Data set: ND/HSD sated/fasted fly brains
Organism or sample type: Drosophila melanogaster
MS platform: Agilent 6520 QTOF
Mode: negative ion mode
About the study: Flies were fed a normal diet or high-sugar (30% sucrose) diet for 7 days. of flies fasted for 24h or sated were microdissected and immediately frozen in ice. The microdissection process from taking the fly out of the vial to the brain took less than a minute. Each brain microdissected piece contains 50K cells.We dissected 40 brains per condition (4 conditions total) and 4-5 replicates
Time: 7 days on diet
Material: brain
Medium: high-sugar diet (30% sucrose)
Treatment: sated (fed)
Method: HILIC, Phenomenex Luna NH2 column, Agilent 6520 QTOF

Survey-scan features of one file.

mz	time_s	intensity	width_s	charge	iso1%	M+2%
282.890	751	9.5e2	7	-	-	-
378.931	751	7.5e2	8	-	-	-
330.897	751	7.5e2	24	-	-	-
152.938	752	2.3e3	25	-	-	-
368.896	752	1.1e3	17	-	-	-
410.821	752	1.0e3	22	-	-	-
484.982	752	9.7e2	15	-	-	-
380.930	752	8.4e2	18	-	-	-
171.137	752	8.3e2	25	-	-	-
376.906	752	7.1e2	11	-	-	-
542.831	753	7.1e2	7	-	-	-
286.904	754	1.7e3	9	-	-	-
256.928	754	1.0e3	13	-	-	-
288.900	754	9.2e2	24	-	-	-
510.921	754	8.0e2	7	-	-	-
1000.932	754	7.7e2	6	-	-	-
208.933	754	6.9e2	9	-	-	-
306.024	755	1.3e3	28	-	-	-
298.926	755	8.7e2	8	-	-	-
566.907	755	7.0e2	7	-	-	-
283.263	756	1.1e3	121	-	-	-
328.899	757	1.8e3	45	-	-	-
346.017	757	1.3e3	22	-	-	-
996.008	757	1.2e3	20	-	-	-
450.820	757	8.1e2	10	-	-	-
258.920	757	7.0e2	12	-	-	-
514.799	757	6.8e2	7	-	-	-
176.926	758	8.2e2	18	-	-	-
440.882	758	7.7e2	8	-	-	-
562.809	758	7.5e2	6	-	-	-
462.933	758	7.0e2	7	-	-	-
150.017	758	6.9e2	18	-	-	-
286.900	759	1.9e3	18	-	-	-
474.937	759	1.3e3	20	-	-	-
574.897	759	9.3e2	14	-	-	-
248.896	759	8.3e2	37	-	-	-
247.981	759	7.9e2	8	-	-	-
336.958	759	7.7e2	7	-	-	-
594.819	759	7.3e2	16	-	-	-
329.985	760	1.3e3	37	-	-	-
422.990	760	1.1e3	24	-	-	-
458.904	760	8.0e2	7	-	-	-
540.828	760	7.8e2	13	-	-	-
466.947	760	7.3e2	22	-	-	-
490.918	760	7.1e2	12	-	-	-
542.844	760	6.9e2	8	-	-	-
384.949	761	1.3e3	25	-	-	-
440.945	761	1.2e3	45	-	-	-
656.995	761	7.5e2	16	-	-	-
164.976	762	1.0e3	10	-	-	-
548.956	762	8.1e2	13	-	-	-
247.984	763	9.9e2	30	-	-	-
466.952	763	9.1e2	31	-	-	-
506.831	763	8.5e2	40	-	-	-
99.006	764	1.2e3	65	-	-	-
358.945	765	1.4e3	5	-	-	-
551.031	765	8.2e2	11	-	-	-
512.827	765	8.1e2	42	-	-	-
570.845	765	7.0e2	6	-	-	-
352.861	766	2.6e3	62	-	-	-
248.973	766	1.6e3	17	-	-	-
376.907	766	1.2e3	4	-	-	-
180.943	766	1.0e3	10	-	-	-
691.977	766	7.4e2	30	-	-	-
388.937	766	7.3e2	8	-	-	-
206.969	766	7.3e2	9	-	-	-
628.850	766	7.0e2	6	-	-	-
220.945	768	7.9e2	20	-	-	-
450.827	768	7.8e2	14	-	-	-
464.906	768	7.2e2	16	-	-	-
330.990	768	6.8e2	21	-	-	-
310.932	769	2.4e3	27	-	-	-
516.948	769	1.7e3	22	-	-	-
1041.043	769	1.1e3	21	-	-	-
176.926	769	1.0e3	8	-	-	-
346.019	769	9.4e2	21	-	-	-
408.912	769	8.1e2	14	-	-	-
402.896	769	7.5e2	6	-	-	-
550.937	769	7.0e2	12	-	-	-
340.989	770	1.8e3	27	-	-	-
534.818	770	9.6e2	26	-	-	-
326.910	770	7.2e2	16	-	-	-
392.935	771	1.8e3	40	-	-	-
185.021	771	1.4e3	13	-	-	-
440.867	771	1.2e3	7	-	-	-
174.956	771	1.1e3	6	-	-	-
358.888	771	8.5e2	12	-	-	-
456.840	771	8.4e2	22	-	-	-
540.822	772	9.6e2	21	-	-	-
534.810	772	9.3e2	8	-	-	-
143.107	772	9.0e2	34	-	-	-
171.137	772	7.8e2	9	-	-	-
258.922	772	7.3e2	8	-	-	-
376.904	773	1.3e3	32	-	-	-
546.837	773	7.5e2	5	-	-	-
354.859	774	1.1e3	36	-	-	-
562.811	774	8.6e2	18	-	-	-
143.020	775	7.4e2	24	-	-	-
498.826	775	7.4e2	20	-	-	-
434.859	776	1.2e3	50	-	-	-
